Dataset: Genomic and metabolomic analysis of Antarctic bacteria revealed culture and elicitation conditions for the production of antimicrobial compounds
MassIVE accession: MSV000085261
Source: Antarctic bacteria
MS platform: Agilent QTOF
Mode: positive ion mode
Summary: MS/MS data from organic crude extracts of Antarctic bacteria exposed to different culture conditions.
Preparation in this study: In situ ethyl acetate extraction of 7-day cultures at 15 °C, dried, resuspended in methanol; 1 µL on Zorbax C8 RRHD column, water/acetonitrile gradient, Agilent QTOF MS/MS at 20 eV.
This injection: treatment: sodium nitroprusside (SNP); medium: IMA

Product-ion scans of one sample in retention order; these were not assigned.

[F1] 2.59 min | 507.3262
30-100%: 57.0580, 93.0571, 95.0743, 107.0744, 109.0862, 110.0202, 111.0275, 127.0221, 132.0305, 141.0360, 142.0468, 155.0540, 157.0636, 164.0519, 171.0495, 185.0522, 192.0499, 225.1162, 254.2048, 280.1186, 287.1299
10-30%: 65.9947

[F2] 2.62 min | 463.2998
30-100%: 463.2959
0-10%: 133.0728, 157.0906, 177.0996, 178.1079, 188.1064, 202.1218, 227.2188, 231.1027, 251.0599, 271.2535, 283.1663, 298.2190, 335.2664, 352.1686, 409.1800, 420.1995, 447.3596, 448.2696, 460.2813

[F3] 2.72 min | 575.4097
30-100%: 575.4131
10-30%: 73.0462, 81.0691, 83.0805, 91.0565, 97.0969, 199.0741, 393.1007, 393.1793
0-10%: 86.0977, 87.9879, 184.9986, 263.1324, 352.2255, 362.2876, 381.2490, 387.1794, 393.2087, 398.1426, 445.2581, 481.3693, 486.2744

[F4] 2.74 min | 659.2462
30-100%: 659.2488
0-10%: 313.2310, 339.1060, 423.7794

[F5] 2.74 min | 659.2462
30-100%: 659.2509
0-10%: 149.8237, 175.1347, 274.1376, 305.0549, 377.1620, 493.2114, 494.2081, 502.4382, 556.1306, 574.1732, 602.2141, 643.4394, 644.2206, 657.1447

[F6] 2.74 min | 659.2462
30-100%: 659.2493
10-30%: 493.1920, 493.2147
0-10%: 74.0660, 147.1131, 157.0557, 221.1598, 243.0957, 243.2845, 317.0616, 319.7703, 333.0507, 438.1946, 494.2036, 495.2005, 525.1655, 526.1707, 528.1635, 541.2200, 605.2603, 643.2479, 655.4855

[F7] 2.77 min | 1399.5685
30-100%: 1399.5790
10-30%: 1133.4897
0-10%: 140.0680, 519.4885

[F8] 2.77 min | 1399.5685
30-100%: 1399.5769
10-30%: 281.1011, 355.9922, 367.1295
0-10%: 202.9364, 855.3837, 1159.6908, 1250.9347

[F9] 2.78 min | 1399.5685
30-100%: 1399.5699
10-30%: 347.0594
0-10%: 248.9580, 556.2526, 711.2726, 1231.7012, 1262.9265, 1332.8416, 1345.3970

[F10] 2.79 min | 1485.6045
30-100%: 1485.6118
0-10%: 455.1702, 737.5346, 885.4049, 1376.6217, 1469.6624, 1476.4100, 1477.8282

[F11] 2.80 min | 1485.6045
30-100%: 1485.6151
10-30%: 308.1858, 883.3419, 969.4043
0-10%: 308.2096, 367.1197, 664.3848, 831.5554, 970.1140, 970.3877, 1055.4531, 1227.4943, 1406.5052, 1436.6334, 1476.6588, 1478.5144, 1482.6176

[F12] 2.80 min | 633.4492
30-100%: 633.4489
10-30%: 119.0799, 487.1538
0-10%: 89.0559, 133.0657, 146.9891, 194.1199, 266.1217, 277.1309, 311.2495, 328.1543, 364.0297, 368.2376, 370.2979, 394.0780, 439.3199, 445.1582, 547.2549, 576.3300, 587.3473, 607.3265, 615.5679

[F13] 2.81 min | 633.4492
30-100%: 435.3873, 633.4510
10-30%: 71.1006, 111.0370, 119.0843, 140.0684, 192.0618, 212.1058, 237.1575, 242.0572, 254.1071, 268.0526, 306.0053, 316.1091, 321.2075, 322.1450, 337.1718, 372.1748, 435.2653, 445.2021, 548.3172, 579.3127

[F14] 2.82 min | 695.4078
30-100%: 695.4129
0-10%: 205.1149, 233.1859, 241.1541, 531.2332, 639.3480

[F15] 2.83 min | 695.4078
30-100%: 695.4139
0-10%: 71.0474, 144.0452, 164.0042, 207.0910, 219.1718, 220.1665, 221.1755, 240.1122, 317.1683, 318.1837, 355.3339, 375.2376, 389.3560, 396.1534, 429.1576, 459.2356, 639.3519, 640.3403, 641.3507, 679.3696

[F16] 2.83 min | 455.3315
30-100%: 455.3349

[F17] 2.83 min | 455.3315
30-100%: 455.3351
0-10%: 138.0873

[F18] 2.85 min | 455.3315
30-100%: 223.1472, 369.2399

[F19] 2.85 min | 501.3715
30-100%: 501.3763
10-30%: 359.1966
0-10%: 205.0704, 223.8940, 234.1017, 269.1122, 343.2306, 457.0751, 459.3696, 460.2371, 464.5020, 466.3474, 485.3769, 499.8275

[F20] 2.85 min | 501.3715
30-100%: 501.3691
10-30%: 164.0060, 205.0910, 208.1423, 349.2993, 403.3523, 459.2518
0-10%: 89.0584, 179.1388, 228.0574, 259.1387, 265.1418, 267.1414, 363.1123, 375.2373, 385.2751, 390.2241, 392.2788, 401.1122, 416.2829, 429.3032, 457.2600

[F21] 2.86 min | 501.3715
30-100%: 81.0316, 114.0883, 121.0607, 133.0105, 175.0576, 192.1373, 194.1493, 200.0614, 201.1385, 214.1581, 391.3714, 394.3500, 429.3087, 501.3736
10-30%: 57.0705, 105.0730, 149.0514, 176.0671, 206.1229, 217.1012, 235.1455, 446.2073

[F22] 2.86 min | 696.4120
30-100%: 696.4166
10-30%: 71.0852, 153.0977
0-10%: 107.0065, 129.0520, 155.0195, 391.0457, 434.1360, 522.3158, 692.4598

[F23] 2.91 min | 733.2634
30-100%: 242.2768, 733.2652
10-30%: 196.1205, 435.2267
0-10%: 59.0495, 161.0659, 359.1443, 385.0872, 484.4193, 509.4440, 573.3668, 578.4494, 618.2938, 637.7431, 662.4045, 672.4163, 679.9852, 697.5123, 701.3683

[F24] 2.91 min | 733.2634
30-100%: 87.0421, 130.0330, 243.1448, 298.1627, 435.2286, 436.2379, 733.2674
10-30%: 73.0257, 97.0997, 161.1012, 175.1136, 223.0992, 246.1366, 277.1242, 328.1747, 350.1648, 373.0511, 401.2325, 405.1551, 453.2427, 455.2512, 624.3339

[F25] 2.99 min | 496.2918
30-100%: 496.2890
0-10%: 493.4405

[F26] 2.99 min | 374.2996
30-100%: 374.2985
10-30%: 108.0397, 118.0382, 120.0391
0-10%: 110.1023, 135.0401, 135.0997, 155.1158, 361.2972

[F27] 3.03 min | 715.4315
30-100%: 715.4373
0-10%: 132.1051, 233.2358, 265.1786, 310.3560, 355.9195, 383.1833, 536.2693, 564.4065, 603.3785, 636.3560, 648.4061, 656.4484, 687.4301, 698.4949, 712.5192, 713.5441

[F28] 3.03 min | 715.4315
30-100%: 715.4385
0-10%: 87.0424, 119.0866, 161.0576, 171.1147, 180.9910, 203.0809, 206.1155, 231.0810, 253.1841, 268.1359, 376.3242, 411.2203, 416.2343, 420.2293, 436.3066, 473.3152, 493.2964, 552.3873, 570.3958, 572.4420, 666.4304

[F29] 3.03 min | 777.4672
30-100%: 777.4739
0-10%: 213.1764, 249.1504, 335.2579, 470.1805, 553.4385, 558.7361, 573.3958, 642.0471, 668.7951, 677.3733, 683.4751, 713.3870, 761.5125, 772.8918, 773.8530

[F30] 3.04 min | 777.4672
30-100%: 777.4747
0-10%: 71.0843, 81.0322, 87.0476, 214.1418, 257.2470, 311.2899, 341.0120, 389.2396, 517.2675, 535.2852, 537.2132, 587.3939, 626.3679, 631.3480, 656.4018, 693.4686, 715.3845, 715.4818, 734.2894, 741.4283, 748.4601

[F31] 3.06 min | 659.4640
30-100%: 659.4698
0-10%: 105.0695, 146.0942, 210.1024, 377.2260, 493.2012, 509.2828, 574.4385, 611.3462, 650.9338, 655.9373, 657.6919, 657.8965

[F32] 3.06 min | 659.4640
30-100%: 659.4651
10-30%: 125.1276, 435.2337
0-10%: 120.0885, 129.0285, 153.0880, 209.0765, 242.9849, 330.1609, 334.1690, 335.2411, 373.3138, 379.1667, 418.2676, 447.1861, 487.3510, 523.4223, 548.8162, 549.2456, 568.3503, 625.3541, 656.9286

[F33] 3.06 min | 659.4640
30-100%: 435.2321, 659.4665
10-30%: 181.1496, 211.1379, 257.1198, 293.1311, 295.1494, 331.1876, 354.3397, 355.3405, 357.2014, 415.0767, 423.1826, 423.2859, 482.3269, 487.2232, 547.3719, 643.3877
0-10%: 308.1545, 513.3141, 529.3567, 587.3394

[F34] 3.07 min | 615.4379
30-100%: 615.4424
0-10%: 87.0435, 99.0792, 119.0872, 147.1146, 212.0818, 223.0583, 248.1537, 334.1443, 343.2561, 360.2719, 403.2867, 416.0312, 502.2577, 511.3577, 512.3773, 514.2567, 533.2613, 541.1013, 550.2509, 555.2527, 586.1160

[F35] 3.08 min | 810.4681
30-100%: 810.4691
0-10%: 133.0855, 135.0596, 203.1238, 269.1061, 291.2227, 344.1597, 347.1730, 398.2943, 420.3525, 436.3160, 441.2599, 459.2137, 520.2470, 561.4197, 611.4273, 645.3527, 653.3887, 673.4305, 673.4692, 674.4419, 747.5203

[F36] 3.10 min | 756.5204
30-100%: 756.5247
0-10%: 107.0848, 121.1033, 125.0974, 149.0946, 169.1250, 185.1135, 215.1750, 247.1793, 269.1692, 346.3012, 349.2289, 447.3059, 562.3450, 671.4502, 672.4468, 689.4561, 690.4588

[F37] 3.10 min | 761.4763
30-100%: 761.4825
0-10%: 761.8469

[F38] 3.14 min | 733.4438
30-100%: 733.4496
0-10%: 132.0959, 212.8898, 320.1539, 464.8855, 542.3869, 578.3325, 589.3777, 647.4479, 674.3795, 689.4413, 720.0239

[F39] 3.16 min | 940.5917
30-100%: 940.5934
0-10%: 589.3687, 897.5872, 924.0123, 934.8666

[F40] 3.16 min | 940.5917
30-100%: 940.5964
10-30%: 809.1630
0-10%: 362.9176, 465.1979, 657.4501, 672.5043, 776.1414, 790.0472, 910.7188

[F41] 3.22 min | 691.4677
30-100%: 435.2349, 436.2364
10-30%: 119.0858
0-10%: 110.0591, 118.0307, 120.0859, 133.0660, 177.1269, 203.0560, 233.1526, 247.1883, 281.0456, 379.1722, 407.2366, 437.2390, 453.2426, 454.2541, 691.4623

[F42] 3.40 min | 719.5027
30-100%: 435.2357, 436.2368
10-30%: 453.2408
0-10%: 83.0503, 194.1198, 221.0905, 221.1102, 323.1312, 379.1701, 437.2437

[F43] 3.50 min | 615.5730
30-100%: 615.5786
0-10%: 86.0957, 87.0410, 177.1560, 211.1118, 211.1265, 234.1720, 267.1218, 275.1606, 307.2629, 308.3263, 323.1824, 324.1888, 352.3289, 376.2533, 395.2323, 543.3088, 544.2902, 553.3135, 562.2938, 573.1984, 600.3513

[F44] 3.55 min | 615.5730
30-100%: 615.5739
0-10%: 83.0490, 86.0978, 87.0504, 89.0572, 120.9808, 133.0981, 147.0481, 161.0831, 201.0857, 237.1750, 267.1189, 311.2937, 323.1859, 324.1807, 351.3307, 365.2817, 376.2550, 388.3440, 408.3377, 543.2930, 599.3531

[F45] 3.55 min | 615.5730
30-100%: 615.5794
0-10%: 83.0811, 87.0467, 89.0483, 137.0653, 137.1261, 139.1057, 163.1109, 176.1108, 189.1225, 242.2800, 249.0897, 250.1822, 293.1127, 297.2902, 319.0654, 334.3151, 338.3343, 359.1182, 376.2551, 378.3637, 447.2808

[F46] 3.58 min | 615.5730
30-100%: 615.5790
10-30%: 331.1904
0-10%: 59.0490, 119.0864, 127.1439, 163.8686, 203.1369, 221.1139, 229.2078, 269.1578, 285.2774, 314.3323, 323.1811, 332.2626, 338.3345, 341.2727, 351.3314, 353.3554, 395.2387, 502.3908, 556.5387, 598.3990

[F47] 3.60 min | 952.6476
30-100%: 140.0652, 696.4055, 952.6450
10-30%: 87.0434, 681.4199, 779.3152, 933.9682
0-10%: 546.3737, 696.6573, 759.5781, 897.5208, 937.6599, 951.0088, 951.1070

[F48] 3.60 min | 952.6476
30-100%: 87.0405, 154.0820, 577.4598, 952.6334
10-30%: 203.1245, 314.2748, 333.2025, 387.3366, 404.2050, 481.2789, 544.3486, 629.5781, 634.8801, 663.5593, 695.4083, 710.3782, 748.8466, 805.5396, 816.3388, 886.1116, 898.9863, 909.7258

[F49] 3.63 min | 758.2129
30-100%: 73.0463, 147.0644, 207.0340, 221.0831, 281.0494, 341.0181
10-30%: 148.0668, 267.0098, 282.0495, 283.0484, 326.9643, 355.0663, 415.0327
0-10%: 208.0328, 222.0865, 223.0716, 342.0160, 343.0138, 356.0686, 416.0400, 417.0351, 429.0906

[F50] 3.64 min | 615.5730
30-100%: 615.5786
0-10%: 261.1624, 323.1812, 331.1856, 376.2553, 388.3051, 446.3558, 481.1206, 577.2706, 599.3495, 599.5107, 612.9877

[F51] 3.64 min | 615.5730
30-100%: 615.5764
0-10%: 87.0407, 183.1341, 231.1654, 239.1206, 242.2854, 249.0426, 306.2762, 309.2785, 309.2959, 331.1806, 359.2099, 376.2648, 454.3918, 464.2038, 475.3217, 517.4371, 562.5834, 611.8753, 613.9213

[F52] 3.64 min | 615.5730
30-100%: 615.5789
10-30%: 71.0839
0-10%: 57.0673, 73.0261, 87.0464, 88.0490, 105.0666, 107.0811, 119.0832, 136.0867, 147.1136, 205.1220, 295.0767, 310.2953, 323.1804, 331.1822, 334.2264, 336.3306, 338.3470, 399.2956, 529.2737, 573.3458

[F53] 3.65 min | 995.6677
30-100%: 995.6754
10-30%: 711.3951
0-10%: 111.0443, 138.0744, 149.0589, 415.2140, 416.2174, 487.1853, 620.2672, 655.3342, 711.1714, 712.4005, 712.4288, 859.6791, 978.5742, 991.2195, 992.6218

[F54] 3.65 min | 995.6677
30-100%: 995.6725
10-30%: 711.4019, 712.3993
0-10%: 87.0446, 115.0733, 119.0869, 120.0914, 278.1031, 295.1075, 415.2101, 419.2551, 443.1313, 503.1643, 563.3434, 564.3528, 564.3873, 567.3656, 570.4989, 594.3919, 622.2184, 978.5557, 979.5472

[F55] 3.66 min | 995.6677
30-100%: 711.4054, 712.4080
10-30%: 713.4056
0-10%: 59.0527, 85.1002, 119.0871, 141.0854, 177.1640, 221.0850, 223.0610, 223.0737, 281.1344, 489.3151, 566.3625, 632.0381, 658.3134, 714.3661, 714.4033, 729.4218, 739.4324, 912.5875, 942.5849

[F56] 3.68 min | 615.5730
30-100%: 615.5775
10-30%: 163.1083
0-10%: 71.0855, 83.0493, 87.0498, 98.0573, 99.0853, 107.0458, 107.0851, 127.0701, 149.0623, 154.0899, 177.1224, 193.1244, 215.1505, 217.1185, 267.1246, 325.1793, 367.2427, 372.1634, 376.2617, 573.3471

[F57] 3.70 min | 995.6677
30-100%: 995.6683
10-30%: 711.4080
0-10%: 154.0780, 490.1103, 575.3257, 712.4164, 724.3715, 830.2781, 831.1452, 844.0744, 861.7018, 952.8639, 979.7486, 982.6374, 991.2931, 993.6462

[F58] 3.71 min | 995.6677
30-100%: 711.4004, 712.4062, 995.6645
10-30%: 713.4033
0-10%: 59.0515, 87.0408, 87.0769, 97.0771, 161.1316, 219.1331, 221.0789, 236.1378, 299.1409, 378.1789, 395.2313, 398.2530, 485.2712, 707.8730, 714.3611, 729.3977, 730.4052, 950.6214

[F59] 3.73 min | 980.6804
30-100%: 980.6887
0-10%: 83.1146, 221.0766, 222.1376, 223.0777, 261.1721, 281.0399, 317.1657, 429.0881, 461.7506, 474.4011, 505.1004, 576.9034, 639.9573, 695.4079, 696.4156, 697.4130, 714.4289, 723.4725, 776.9803, 848.8927, 881.2524

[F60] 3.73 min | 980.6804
30-100%: 695.4089, 696.4167, 697.4124, 980.6862
0-10%: 59.0471, 87.0404, 101.0951, 135.0819, 175.1355, 193.1272, 207.0373, 258.2088, 266.9978, 281.0478, 317.1786, 341.0126, 377.3212, 396.2469, 633.5925, 668.4218, 698.0505, 698.4106

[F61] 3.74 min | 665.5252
30-100%: 665.5313
10-30%: 609.3947
0-10%: 58.0723, 135.8637, 251.0490, 416.3244, 440.2002, 441.2027, 496.2702, 496.7934, 497.2636, 498.2821, 551.3207, 552.3261, 553.3323, 554.3380, 586.6422, 608.3915, 608.6221, 609.1342, 610.3955, 611.3784

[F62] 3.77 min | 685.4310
30-100%: 685.4370
0-10%: 685.6798

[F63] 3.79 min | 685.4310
30-100%: 685.4373
